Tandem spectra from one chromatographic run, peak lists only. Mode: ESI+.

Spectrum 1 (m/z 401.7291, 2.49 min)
m/z	396.2584	300.2105	299.2089	290.1895	282.1855	281.1989	271.2129	269.1989	264.1704	261.1242	247.1444	245.1324	244.1295	234.1323	233.1295	227.1034	219.1475	202.1238	200.1406	197.1291	183.1485	183.1153	182.1324	181.1335	172.1445	169.1349	169.0983	155.1173	147.0766	136.0758	130.0496	129.1026	115.0869	84.0814	84.0451	70.0650
abundance	10	9	51	8	15	37	13	8	12	16	15	15	100	10	31	36	10	9	21	7	17	18	17	41	15	11	7	14	84	94	53	70	9	64	9	29

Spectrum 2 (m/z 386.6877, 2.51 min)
m/z	380.2140	379.2114	348.1660	320.1631	275.1525	245.1448	244.1418	228.1174	227.1151	209.1042	202.1201	192.0778	185.0951	182.0825	165.0554	157.0979	150.0546	147.0440	138.0667	137.0788	136.0758	123.0441	119.0491	115.0867	112.0875	91.0543	70.0653
abundance	5	27	2	3	4	6	58	11	100	11	4	2	11	8	18	8	2	5	4	7	76	9	9	5	4	3	10

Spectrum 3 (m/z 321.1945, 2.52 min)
m/z	279.1420	264.1429	263.1401	251.1477	235.1550	235.1210	234.1237	233.1404	224.1799	223.1577	221.1376	212.1219	211.1188	207.1237	197.1671	190.1331	179.1425	178.1358	176.1189	167.0596	166.0611	141.0993	138.0643	129.1034	122.0685	121.0853	120.0809	111.0750	110.0714	107.0481	93.0418	86.0987	85.0766	85.0648	84.0810	70.0652
abundance	3	4	16	10	2	10	11	9	3	10	4	2	5	4	2	5	2	6	5	3	27	3	4	9	4	2	20	7	100	2	2	2	2	3	36	14

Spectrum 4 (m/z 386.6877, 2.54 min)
m/z	380.2142	379.2118	348.1686	275.1507	245.1441	244.1418	228.1178	227.1152	209.1046	202.1205	185.0958	182.0826	165.0552	157.0979	147.0441	138.0668	137.0790	136.0761	123.0445	119.0493	115.0865	112.0873	91.0543	70.0654
abundance	5	26	2	4	7	57	11	100	13	3	10	8	17	8	5	4	7	79	9	9	7	4	4	9

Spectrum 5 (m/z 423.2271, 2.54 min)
m/z	310.1415	294.1192	293.1172	292.1311	275.1055	248.1102	247.1093	246.1242	242.1510	226.1281	225.1246	214.1555	209.1011	208.0977	202.0865	197.1299	183.0853	182.0819	180.1032	169.1344	166.0868	166.0577	165.0553	152.1074	137.0786	136.0762	132.1211	131.1180	129.0658	124.0393	123.0447	101.0711	87.0999	86.0965	84.0451	83.0610
abundance	11	9	50	100	3	8	53	6	19	3	21	8	4	42	5	7	6	64	3	4	2	2	25	14	5	48	7	100	2	5	2	9	5	77	15	5

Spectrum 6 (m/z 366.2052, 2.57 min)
m/z	254.1237	253.1202	207.1134	185.1293	183.0855	182.0820	166.0586	165.0554	158.1375	157.1343	147.0442	137.0794	136.0758	123.0441	119.0493	87.0996	86.0966
abundance	2	22	6	11	8	100	6	58	3	45	8	7	81	9	6	4	75

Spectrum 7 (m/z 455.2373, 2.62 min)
m/z	453.2133	391.1963	374.1726	373.1765	369.1822	356.1564	338.1847	326.1600	321.1578	296.1262	294.1855	269.1282	251.1168	242.1513	241.1367	240.1359	239.1521	222.1254	217.0835	195.1147	189.0877	185.0933	175.1202	167.0826	157.0975	138.1274	136.0758	131.1187	129.1023	115.0868	112.0871	110.0727	102.0554	86.0969	84.0814	70.0653
abundance	12	48	10	30	12	17	21	21	40	11	17	14	17	13	13	51	34	16	21	12	32	12	21	16	12	11	12	16	100	11	12	11	14	62	32	27

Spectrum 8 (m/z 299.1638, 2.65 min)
m/z	288.1559	287.1530	286.1535	270.1259	245.1306	228.1042	185.1050	166.0874	157.1095	140.0823	121.0845	120.0813	115.0868	112.0874	103.0546	98.0603	84.0448	70.0656
abundance	3	21	3	2	5	4	4	4	7	4	8	100	3	8	16	2	4	4

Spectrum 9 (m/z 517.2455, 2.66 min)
m/z	517.2453	499.2389	471.2376	430.1734	420.1938	333.1592	331.1640	314.1552	313.1531	286.1620	285.1582	277.1368	276.1364	243.1168	242.1157	231.1149	225.1071	224.1052	216.1002	206.1016	205.0983	198.0892	189.0739	188.1054	188.0722	185.0932	171.0767	167.0832	159.0925	158.0996	157.0988	146.0613	145.0620	132.0771	129.1021	70.0657
abundance	45	4	4	4	10	7	6	10	61	8	50	7	37	15	100	4	9	70	13	10	83	5	10	5	68	32	4	24	23	4	44	6	25	5	4	13

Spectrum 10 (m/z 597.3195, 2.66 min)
m/z	597.3198	580.2938	451.2527	450.2501	434.2266	433.2245	432.2396	416.1989	415.2129	404.2441	398.1863	322.1905	305.1821	304.1794	294.1474	288.1557	287.1527	286.1533	278.1246	277.1216	276.1367	268.1432	262.1573	259.1574	245.1307	240.1472	231.1143	185.1047	166.0875	165.1033	157.1089	120.0813	115.0872	113.0710	112.0872	101.0712
abundance	100	2	5	21	2	9	2	3	3	2	1	3	2	11	4	4	23	2	1	7	6	1	1	1	3	2	2	2	2	2	1	8	2	1	1	2

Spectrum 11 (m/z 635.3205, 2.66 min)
m/z	635.3201	618.2954	505.2082	488.1835	470.2403	436.1841	425.1492	408.1920	391.1640	374.1406	373.1539	359.2061	357.1551	342.1804	340.1267	332.1277	328.1321	325.1532	323.1009	311.1055	294.1482	277.1208	276.1364	246.1221	243.1102	229.0946	228.1358	226.0843	215.1161	212.0681	211.1094	200.1410	184.0722	183.1133	132.0775	86.0966
abundance	25	26	21	19	38	17	19	40	42	32	36	53	32	70	22	24	18	36	19	19	40	52	46	24	84	43	100	25	15	20	20	22	15	15	38	35

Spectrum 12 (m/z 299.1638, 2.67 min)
m/z	288.1561	287.1531	286.1541	245.1310	228.1041	185.1053	166.0872	157.1093	140.0826	121.0847	120.0813	115.0871	112.0874	103.0547	98.0608	84.0449	70.0657
abundance	3	17	2	4	4	4	4	6	3	8	100	3	7	18	3	4	5

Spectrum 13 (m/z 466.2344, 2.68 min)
m/z	448.2239	296.1266	286.1427	285.1580	280.1032	279.1003	278.1157	263.0767	262.0734	261.0896	251.1054	250.1207	238.0929	237.0890	233.0938	229.1201	228.1363	217.0706	216.0674	198.0560	191.0828	182.0827	172.1170	171.1141	165.0558	146.0613	144.1219	143.1187	137.0796	136.0764	123.0445	119.0500	107.0497	87.0558	86.0967	85.0401
abundance	3	12	10	4	3	20	2	6	39	5	4	9	4	30	6	3	3	5	33	3	7	15	3	32	16	2	8	100	2	26	2	2	2	9	18	3

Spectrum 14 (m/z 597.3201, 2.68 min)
m/z	597.3199	580.2944	451.2536	450.2507	434.2259	433.2245	432.2387	416.1996	415.2134	404.2446	398.1870	322.1906	305.1805	304.1798	294.1478	288.1563	287.1530	286.1540	278.1240	277.1215	276.1369	268.1434	262.1573	259.1575	245.1308	240.1475	231.1148	185.1052	166.0881	165.1033	157.1089	120.0813	115.0870	113.0713	112.0870	101.0717
abundance	100	1	6	24	2	10	2	3	4	2	1	4	2	12	4	5	27	3	1	8	7	2	1	1	3	2	2	2	2	2	1	10	2	1	1	2

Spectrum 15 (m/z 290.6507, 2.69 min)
m/z	287.1555	284.1676	258.1480	244.1680	240.1365	231.1252	228.1061	222.1265	217.1348	213.1257	187.0904	168.0997	167.1197	157.1076	147.1126	140.0831	130.0879	129.1024	121.0856	120.0813	112.0856	110.0710	104.0575	103.0546	93.0704	84.0807	70.0661
abundance	9	3	5	15	10	3	5	4	4	3	3	3	4	4	10	6	7	31	7	100	4	4	5	19	7	25	6

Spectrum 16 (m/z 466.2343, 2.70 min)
m/z	296.1242	286.1432	279.1005	263.0763	262.0732	261.0889	251.1027	250.1213	238.0960	237.0892	233.0939	228.1346	217.0737	216.0675	214.1541	191.0819	183.0861	182.0824	172.1186	171.1139	166.0588	165.0547	144.1210	143.1191	137.0786	136.0758	129.1022	120.0815	119.0486	110.0719	107.0494	104.0532	87.0553	86.0967	85.0402	84.0813
abundance	12	7	20	6	32	5	5	6	5	30	6	4	3	36	3	7	3	19	3	34	3	18	11	100	5	30	10	3	3	8	2	3	11	20	5	3

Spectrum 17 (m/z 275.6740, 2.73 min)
m/z	258.1242	256.1787	240.1549	239.1523	233.1321	232.1474	222.1251	197.1293	188.1091	185.1049	180.1041	178.1343	175.1192	169.1353	157.1105	152.0729	145.0863	143.0818	140.0823	138.0675	137.0778	136.0762	125.0732	119.0491	118.0649	115.0869	114.0560	112.0869	107.0487	99.0918	98.0601	97.0764	91.0546	86.0966	72.0813	70.0650
abundance	2	9	6	62	5	3	3	9	4	23	13	3	5	4	4	3	3	6	3	7	8	100	3	22	3	8	3	19	4	3	4	3	17	5	10	18

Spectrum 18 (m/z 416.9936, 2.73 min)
m/z	382.2587	365.7290	365.2338	347.2198	335.2227	308.6897	305.1367	271.1896	266.1259	254.1617	251.1573	246.1663	238.1679	237.1370	232.1288	231.1257	226.1580	209.1402	183.1510	176.1193	162.1042	155.0941	152.1444	148.0622	140.0822	136.0765	130.0506	129.1025	115.0874	112.0874	110.0719	101.0720	86.0974	84.0812	84.0455	70.0658
abundance	17	8	19	8	14	9	8	14	10	17	33	24	22	15	15	100	9	9	19	10	8	12	9	20	8	10	19	40	14	16	92	8	13	20	29	26

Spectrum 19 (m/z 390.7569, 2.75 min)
m/z	373.2306	372.2282	355.2032	338.1947	337.1896	309.1960	286.1425	276.1752	275.1742	259.1501	258.1477	257.1632	244.1313	241.1221	240.1367	239.1534	227.1228	226.1207	213.1612	199.1275	198.1259	197.1302	185.1662	170.1386	169.1351	147.1138	130.0869	129.1030	129.0675	115.0869	101.0716	86.0969	84.0813	84.0449	72.0816	70.0657
abundance	21	100	4	3	21	4	4	4	28	7	59	40	8	4	10	11	7	60	5	4	34	13	36	6	51	13	12	29	6	28	6	29	6	3	15	20

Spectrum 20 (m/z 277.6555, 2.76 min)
m/z	275.1493	239.1528	201.0505	136.0755	129.1029	121.0858	120.0814	119.0480	112.0854	110.0687	103.0535	91.0530	84.0812	70.0661
abundance	2	3	3	12	20	7	100	3	3	2	22	4	16	7

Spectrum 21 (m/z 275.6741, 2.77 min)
m/z	244.1678	239.1514	185.1078	165.0569	136.0759	129.1024	121.0829	120.0814	115.0881	105.0478	103.0547	84.0815	70.0654
abundance	3	3	4	4	12	22	5	100	5	4	26	22	7

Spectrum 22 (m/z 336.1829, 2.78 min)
m/z	321.1760	320.1746	319.1886	303.1481	293.1823	292.1796	276.1555	275.1528	261.1258	258.1257	234.1335	233.1307	231.1256	216.1048	193.0986	188.1081	182.0830	166.0588	165.0559	157.1096	147.0444	140.0823	137.0791	136.0765	135.0678	123.0447	121.0662	119.0497	115.0866	113.0711	112.0873	110.0715	98.0603	91.0547	86.0969	70.0658
abundance	3	19	2	5	7	42	4	32	4	2	3	17	4	3	5	11	17	3	29	21	8	5	9	100	3	18	2	17	4	3	19	4	3	7	8	8

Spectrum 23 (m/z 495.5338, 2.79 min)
m/z	466.2728	453.3213	421.2166	358.2461	259.0944	254.1258	253.1198	243.1366	240.1345	231.1269	231.0996	230.1521	226.1237	225.1245	216.1422	215.1411	213.0901	212.1420	203.1047	197.1290	185.1303	182.0830	166.0871	165.0549	155.1213	136.0762	130.1054	129.1030	121.0858	120.0809	110.0716	102.0558	86.0972	84.0813	84.0445	70.0650
abundance	11	4	4	6	4	9	11	10	6	5	8	11	4	4	7	49	4	8	12	16	7	29	8	7	6	14	6	100	4	31	7	12	15	37	7	4

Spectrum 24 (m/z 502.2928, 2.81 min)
m/z	502.2937	389.2074	372.1849	371.1969	355.1732	354.1705	308.1642	261.1663	260.1632	258.1111	244.1398	243.1371	242.1526	241.0964	240.1005	225.1261	223.0736	216.1443	215.1413	214.1569	212.1050	198.1327	197.1306	196.1463	195.0788	147.0775	132.1027	129.0666	102.0556	101.0717	86.0971	84.0451
abundance	2	5	8	17	2	11	3	4	29	12	15	100	83	3	23	5	2	6	48	2	6	5	34	4	3	8	21	13	12	15	21	10

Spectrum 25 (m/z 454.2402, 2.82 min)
m/z	437.2397	436.2347	409.2397	408.2407	324.1537	323.1501	310.1443	305.1405	299.1740	288.1123	277.1573	266.1265	250.1648	249.1620	249.1002	229.1215	226.1200	198.1268	186.0898	183.1532	183.1145	175.1109	155.0938	137.0796	136.0762	129.1029	120.0808	118.0883	115.0869	110.0720	102.0556	101.0720	86.0968	84.0829	84.0446	70.0662
abundance	16	50	7	34	6	42	8	14	7	10	7	30	10	40	18	14	9	6	7	6	11	5	23	12	100	28	11	13	11	45	11	7	25	9	9	11

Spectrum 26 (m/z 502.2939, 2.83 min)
m/z	389.2083	372.1835	371.1972	355.1735	354.1707	308.1639	261.1659	260.1635	258.1118	244.1399	243.1373	242.1529	241.0891	240.1007	230.1165	225.1254	223.0736	216.1449	215.1415	214.1574	212.1052	198.1325	197.1306	196.1469	195.0785	147.0774	133.1060	132.1031	129.0667	102.0559	101.0718	86.0970	84.0449
abundance	4	7	13	2	10	3	3	24	11	14	100	85	3	22	2	4	3	5	48	2	7	5	39	4	3	9	2	26	17	15	18	28	15

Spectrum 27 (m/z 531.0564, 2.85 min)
m/z	520.3232	519.3223	506.9720	491.3268	489.3087	488.8073	463.9526	432.2710	431.9354	422.2686	382.2607	365.2352	355.1663	351.2370	266.1281	262.1063	254.1636	251.1591	246.1674	245.0804	231.1270	228.0535	226.1216	203.0679	198.1256	185.0575	183.1513	148.0619	136.0403	130.0509	129.1038	115.0874	110.0722	102.0559	86.0970	84.0450
abundance	26	95	33	47	26	43	24	21	40	44	28	28	51	23	31	47	22	40	26	43	100	48	72	43	28	47	27	48	33	25	23	39	69	34	41	30

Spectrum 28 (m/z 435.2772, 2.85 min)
m/z	435.2765	400.2408	376.2279	322.1909	306.1681	305.1642	289.2094	288.2066	288.1417	271.1810	270.1958	263.1425	262.1580	254.1707	253.1686	231.1264	229.1575	225.1727	211.1466	194.1213	187.1087	185.1055	183.1509	175.1204	158.0944	156.1144	131.1187	129.1030	120.0806	115.0871	113.0713	112.0880	110.0723	86.0971	84.0815	70.0670
abundance	68	3	3	8	5	29	14	100	2	10	7	8	4	6	39	3	4	2	5	3	4	11	3	27	6	5	4	7	5	9	3	9	7	14	3	3

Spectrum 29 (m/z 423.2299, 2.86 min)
m/z	292.1333	275.1066	260.1639	258.0795	243.1379	242.1532	202.0889	197.1311	182.1022	181.0995	164.0724	147.0456	137.0803	136.0770	132.1032	119.0503	91.0552	86.0972	84.0452
abundance	4	3	3	4	11	18	5	8	3	24	2	7	9	100	6	5	3	2	3

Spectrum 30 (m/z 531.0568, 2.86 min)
m/z	520.3253	519.3210	506.9739	491.3268	489.3094	488.8089	463.9518	431.9355	422.2690	382.2603	365.2341	355.1664	351.2359	266.1288	262.1073	254.1635	251.1592	246.1677	245.0803	231.1271	228.0529	226.1217	203.0683	198.1262	185.0576	183.1519	148.0617	136.0401	130.0514	129.1030	115.0874	110.0723	102.0559	86.0972	84.0447	70.0661
abundance	28	96	31	51	28	41	28	39	46	30	33	56	27	25	51	23	49	28	42	100	51	75	40	27	49	24	55	41	33	27	35	75	39	36	35	23

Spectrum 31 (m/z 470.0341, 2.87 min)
m/z	432.2698	431.9356	422.2693	382.2613	365.2336	355.1651	351.2388	335.2249	308.6912	271.1901	266.1288	254.1640	251.1591	246.1671	238.1683	232.1303	231.1266	226.1581	226.1215	198.1264	186.0901	183.1516	157.1097	155.0939	136.0766	132.1027	129.1035	115.0878	112.0870	110.0723	102.0558	101.0725	86.0973	84.0452	72.0819	70.0660
abundance	13	19	26	23	26	12	17	12	18	19	22	18	38	30	15	16	100	13	32	15	13	25	12	21	29	31	30	26	12	81	24	13	29	25	12	21

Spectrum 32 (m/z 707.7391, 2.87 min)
m/z	707.7399	702.4001	702.0662	701.7335	659.0493	658.7177	647.8991	647.3995	646.8968	633.4018	632.8994	620.7047	620.3704	583.3474	583.0104	582.6780	550.3220	549.9883	549.6538	519.3209	506.9734	488.8094	463.9521	454.2360	375.1909	355.1657	262.1065	245.0807	231.1276	228.1359	228.0521	226.1212	203.0689	185.0579	148.0618	86.0975
abundance	47	19	30	18	30	29	30	82	100	21	27	20	18	22	45	39	39	69	67	48	31	21	18	23	23	60	95	56	18	26	35	49	29	19	25	18

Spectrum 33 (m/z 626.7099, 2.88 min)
m/z	590.3555	583.0120	582.6771	550.3227	549.9883	549.6533	519.3215	506.9725	491.3259	488.8076	431.9344	422.2709	401.2086	355.1668	327.2069	303.1418	302.1385	258.1107	251.1557	231.1733	231.1260	229.1405	228.1375	226.1205	211.1107	205.0846	201.1249	200.1421	183.1157	155.0839	132.1028	129.1034	115.0873	110.0722	86.0971	70.0659
abundance	4	3	4	6	12	11	8	4	4	4	3	3	8	8	6	13	100	3	5	5	5	5	43	9	5	6	4	6	4	10	4	4	3	5	6	4

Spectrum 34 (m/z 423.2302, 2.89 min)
m/z	292.1336	275.1070	260.1639	258.0798	243.1384	242.1533	231.1273	202.0890	197.1312	182.1025	181.0995	164.0726	147.0456	137.0804	136.0770	132.1033	119.0502	110.0721	91.0550	86.0973	84.0453
abundance	3	2	2	4	9	16	3	5	8	2	21	2	6	10	100	6	6	2	3	3	3

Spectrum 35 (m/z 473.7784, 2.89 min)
m/z	465.2538	420.1942	399.2658	367.2139	351.1724	325.2274	292.1331	275.1066	268.1706	258.0800	254.1538	240.1379	240.1013	239.1532	239.1176	211.1218	203.1416	202.0885	197.1311	181.0996	170.1388	169.1356	147.0458	146.0941	137.0802	136.0770	132.1033	129.1033	129.0676	119.0503	101.0719	91.0551	86.0973	84.0817	84.0456	70.0660
abundance	2	2	9	3	3	3	8	3	8	3	3	12	3	10	3	2	7	3	12	20	2	20	8	4	10	100	10	22	3	7	3	3	3	3	2	2

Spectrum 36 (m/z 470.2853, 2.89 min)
m/z	422.2687	399.2661	382.2605	365.2340	292.1342	271.1896	268.1706	266.1292	254.1608	251.1591	246.1675	240.1380	239.1532	231.1276	226.1592	226.1212	203.1409	197.1314	183.1517	181.0995	169.1355	155.0940	147.0453	137.0802	136.0771	132.1034	129.1035	119.0503	115.0875	110.0721	102.0557	101.0715	86.0974	84.0818	84.0450	70.0658
abundance	7	7	6	7	8	5	8	5	7	9	7	12	10	26	5	6	6	12	7	18	19	5	8	8	100	15	29	8	7	19	5	5	9	6	10	8

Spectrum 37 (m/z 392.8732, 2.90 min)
m/z	377.1988	371.2458	341.1868	313.1912	310.1806	293.1540	286.1543	274.1570	269.1281	266.1644	258.1589	249.1368	248.1536	243.1375	241.1326	240.1329	226.1576	226.1323	217.1359	197.1309	182.1128	168.1153	155.0943	136.0770	132.1032	130.1067	129.1034	120.0820	112.0872	111.0748	110.0723	102.0558	86.0975	84.0816	84.0454	70.0659
abundance	23	24	10	8	24	9	27	9	11	17	16	7	9	7	30	9	29	10	13	9	7	7	10	21	10	7	87	14	9	7	100	12	10	21	11	17

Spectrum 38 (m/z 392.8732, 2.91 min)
m/z	377.1985	371.2455	341.1871	313.1922	310.1805	293.1540	286.1543	274.1584	269.1287	266.1657	258.1585	249.1370	248.1542	241.1325	240.1321	226.1583	226.1322	217.1356	197.1309	182.1128	168.1147	165.0573	155.0946	136.0770	132.1022	130.1065	129.1034	120.0817	112.0880	111.0747	110.0721	102.0555	86.0973	84.0817	84.0453	70.0660
abundance	20	15	9	7	20	7	14	9	7	17	11	6	10	21	7	23	9	11	5	8	7	7	10	21	7	7	87	13	6	6	100	9	7	28	10	19

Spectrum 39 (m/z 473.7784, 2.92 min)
m/z	399.2632	365.2342	292.1329	268.1706	254.1580	251.1576	240.1385	240.1032	239.1535	232.1289	231.1268	226.1198	217.1362	203.1411	202.0876	197.1306	183.1508	181.0994	169.1355	147.0780	147.0452	137.0797	136.0769	132.1031	130.0517	129.1037	129.0661	119.0504	115.0870	110.0722	101.0716	91.0553	86.0971	84.0815	84.0450	70.0661
abundance	8	4	8	8	4	3	12	4	12	4	19	4	3	6	4	11	3	18	20	3	8	9	100	12	6	32	4	7	5	17	6	4	10	5	7	4

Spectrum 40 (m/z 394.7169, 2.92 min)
m/z	377.1985	371.2466	341.1860	313.1916	310.1798	293.1541	286.1552	274.1566	269.1286	266.1655	258.1579	249.1367	248.1537	241.1327	240.1337	231.1257	226.1583	226.1319	217.1367	197.1317	184.1109	182.1123	168.1153	155.0936	136.0773	132.1023	129.1033	120.0820	112.0880	111.0747	110.0721	102.0556	86.0976	84.0815	84.0456	70.0660
abundance	18	11	7	8	19	6	17	7	8	15	10	7	8	19	9	7	19	7	13	6	7	7	7	9	20	7	84	15	7	7	100	9	8	25	10	18

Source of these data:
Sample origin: Mus musculus
Acquired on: impact
Study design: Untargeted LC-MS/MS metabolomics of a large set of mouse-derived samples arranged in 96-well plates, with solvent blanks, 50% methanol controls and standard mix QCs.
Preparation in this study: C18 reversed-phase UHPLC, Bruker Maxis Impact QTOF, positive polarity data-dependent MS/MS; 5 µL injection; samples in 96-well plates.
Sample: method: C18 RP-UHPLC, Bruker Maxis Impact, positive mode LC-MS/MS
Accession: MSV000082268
